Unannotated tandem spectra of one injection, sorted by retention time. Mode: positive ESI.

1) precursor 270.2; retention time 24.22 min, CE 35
(253.1,100), (252.2,79), (139.9,34), (224.2,15), (121.9,14), (226.1,13), (242.1,9), (228.1,7), (125.9,6), (234.2,6), (138.0,6), (198.1,5), (210.1,5), (240.0,5), (192.1,5), (160.1,5), (235.1,4), (251.1,4), (225.0,4), (204.2,3), (216.0,3), (162.1,3), (222.1,3), (146.2,3), (157.9,3), (180.1,2), (233.5,2), (212.1,2)

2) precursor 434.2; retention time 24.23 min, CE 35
(182.0,100), (164.9,17), (136.0,7), (302.2,6), (147.0,5), (335.2,3), (416.1,3), (344.2,2), (345.3,2), (183.1,2), (290.2,1), (203.0,1)

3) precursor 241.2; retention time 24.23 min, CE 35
(196.0,100), (128.0,29), (83.9,25), (144.1,20), (223.1,12), (213.2,6), (98.0,5), (195.1,4), (168.1,3), (126.0,3), (164.1,3), (158.0,3), (151.9,2), (198.2,1), (69.9,1), (100.0,1)

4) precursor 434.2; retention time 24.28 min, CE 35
(182.0,100), (164.9,19), (136.1,6), (302.2,5), (147.0,4), (183.1,3), (335.2,2), (184.0,1), (317.1,1)

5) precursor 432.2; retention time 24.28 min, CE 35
(182.0,100), (165.0,15), (135.9,8), (147.0,5), (414.0,2), (137.0,2), (269.1,1)

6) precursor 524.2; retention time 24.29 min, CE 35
(182.0,100), (164.9,15), (344.1,2), (506.0,1), (391.8,1), (146.9,1), (327.2,1)

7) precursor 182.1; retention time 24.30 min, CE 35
(164.9,100), (136.0,24)

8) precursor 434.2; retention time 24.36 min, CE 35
(182.0,100), (164.9,17), (135.9,7), (147.0,4), (302.2,2), (183.0,2), (335.2,2)

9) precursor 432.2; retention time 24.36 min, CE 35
(182.0,100), (165.0,18), (135.9,7), (147.0,4), (413.9,1)

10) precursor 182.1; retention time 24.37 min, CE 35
(164.9,100), (136.0,26)

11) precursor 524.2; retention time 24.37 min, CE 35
(182.0,100), (164.9,14), (361.6,3), (344.0,2), (506.1,1)

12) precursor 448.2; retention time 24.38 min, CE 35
(182.0,100), (164.9,14), (136.0,8), (146.9,5), (389.3,5), (316.3,2), (268.1,2), (430.3,1), (315.1,1), (152.0,1), (314.2,1)

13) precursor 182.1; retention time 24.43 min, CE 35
(164.9,100), (136.0,24)

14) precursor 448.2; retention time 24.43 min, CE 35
(182.0,100), (164.9,14), (147.0,5), (135.9,4), (389.4,3), (286.1,2), (315.3,1)

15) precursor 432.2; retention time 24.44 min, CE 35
(182.0,100), (165.0,17), (136.0,7), (146.9,3), (414.4,1)

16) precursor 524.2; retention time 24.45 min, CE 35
(182.0,100), (165.0,16), (344.0,3), (361.8,2), (506.2,1)

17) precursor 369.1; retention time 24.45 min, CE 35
(182.0,100), (323.1,24), (165.0,13), (136.0,4), (324.2,4), (322.1,4), (351.3,3), (205.1,3), (206.1,3), (156.1,2), (350.7,2), (231.1,2), (147.0,2), (327.3,2), (260.2,1), (357.2,1), (304.6,1), (118.9,1)

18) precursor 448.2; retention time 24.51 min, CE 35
(182.0,100), (165.0,12), (136.0,5), (430.1,4), (389.3,4), (268.2,3), (286.2,3), (146.9,3), (343.0,2), (412.0,1), (431.0,1), (330.1,1)

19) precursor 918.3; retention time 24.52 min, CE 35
(322.9,100), (768.1,47), (264.9,30), (454.9,29), (400.9,26), (397.0,22), (418.8,15), (404.8,14), (750.3,14), (586.9,13), (900.2,12), (361.2,11), (287.3,11), (786.1,10), (665.0,10), (378.3,10), (453.9,7), (343.4,6), (717.7,6), (436.8,5), (755.2,5), (585.9,5), (533.1,4), (576.2,4), (275.2,4), (551.3,4), (304.6,4), (283.1,3)

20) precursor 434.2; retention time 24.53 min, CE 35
(182.0,100), (183.0,83), (165.0,19), (166.0,16), (417.2,12), (137.0,7), (232.0,6), (272.9,6), (136.0,6), (302.2,6), (399.1,5), (317.0,5), (381.0,5), (303.2,4), (389.2,4), (147.0,4), (345.2,4), (426.3,3), (255.1,2), (353.5,2), (185.0,2), (363.3,2), (391.1,2), (273.5,2), (321.1,2), (297.2,2), (192.8,2), (148.1,1)

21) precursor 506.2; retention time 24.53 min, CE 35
(182.0,100), (165.0,15), (488.3,6), (307.1,3), (254.5,2), (373.3,2), (344.6,2), (462.4,2), (489.3,1), (359.4,1), (410.1,1), (313.2,1), (208.2,1), (326.3,1), (471.4,1), (392.2,1), (388.2,1)

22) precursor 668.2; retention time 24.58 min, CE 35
(506.0,100), (307.0,56), (468.9,52), (289.0,19), (344.0,16), (324.8,12), (451.2,12), (433.1,9), (271.0,8), (505.1,8), (650.1,6), (252.9,5), (306.3,4), (487.0,4), (557.2,3), (344.7,2), (572.1,2), (191.4,2), (449.2,1), (270.3,1), (608.4,1), (609.2,1), (630.3,1), (645.8,1), (479.1,1), (361.1,1), (397.2,1)

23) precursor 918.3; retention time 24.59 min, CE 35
(322.8,100), (900.1,60), (454.9,53), (396.7,39), (521.0,36), (360.6,35), (636.0,26), (568.9,26), (419.0,24), (550.2,23), (687.4,22), (768.1,21), (373.3,20), (890.8,19), (504.0,19), (750.4,18), (533.3,17), (342.5,16), (286.9,14), (268.7,13), (665.4,12), (618.3,11), (428.5,11), (265.1,10), (786.3,10), (576.2,8), (301.2,7), (431.2,7)

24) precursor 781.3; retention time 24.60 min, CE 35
(648.7,100), (629.3,98), (654.0,94), (760.5,58), (520.5,55), (406.1,47), (502.4,36), (243.1,32), (577.5,30), (576.8,28), (395.2,28), (701.0,21), (422.2,20), (529.0,19), (364.8,12), (260.3,11)

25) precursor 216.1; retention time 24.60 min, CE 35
(198.0,100), (125.9,29)

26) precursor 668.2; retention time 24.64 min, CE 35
(506.0,100), (306.9,38), (468.6,17), (344.1,16), (325.0,12), (288.9,7), (574.9,5), (649.3,3), (577.9,3), (271.1,3), (433.3,2), (279.2,2), (451.1,2), (235.0,2), (204.8,2), (469.3,2), (470.3,2), (472.2,2), (438.3,2), (622.2,1), (481.4,1), (518.4,1), (418.0,1)

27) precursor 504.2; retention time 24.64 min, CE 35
(324.9,100), (307.0,92), (162.9,34), (486.4,18), (288.9,16), (469.1,10), (314.1,6), (487.3,5), (324.1,5), (342.1,4), (270.8,4), (332.1,4), (444.3,3), (459.6,3), (182.1,3), (309.5,2), (254.8,2), (353.2,2), (492.1,2), (277.2,2), (410.3,2), (407.2,2), (217.2,2), (386.1,2), (494.8,2), (180.1,2), (144.9,1), (322.6,1)

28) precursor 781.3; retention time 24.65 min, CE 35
(520.7,100), (577.1,97), (718.8,88), (591.2,84), (561.5,80), (255.3,59), (671.4,51), (744.1,50), (601.3,50), (562.1,49), (287.0,27), (618.8,27), (630.7,27), (423.0,25), (469.0,22), (634.9,14)

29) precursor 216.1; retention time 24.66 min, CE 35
(198.0,100), (125.9,28)

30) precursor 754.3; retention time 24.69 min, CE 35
(719.0,100), (454.0,75), (454.9,69), (586.8,61), (713.0,58), (566.9,49), (604.4,48), (578.9,47), (754.0,39), (397.0,38), (433.9,32), (729.1,28), (333.0,26), (488.4,25), (439.3,25), (737.4,23), (664.2,23), (512.5,21), (322.0,19), (573.1,17), (562.3,12), (547.8,12), (492.4,11)

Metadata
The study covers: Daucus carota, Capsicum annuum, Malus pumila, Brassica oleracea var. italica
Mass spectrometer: LTQ-FT (Thermo Fisher Scientific)
Sample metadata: organism: Citrus sinensis; tissue: peeled fruit; isolate: KDRI2022_SE62_KP011
Title: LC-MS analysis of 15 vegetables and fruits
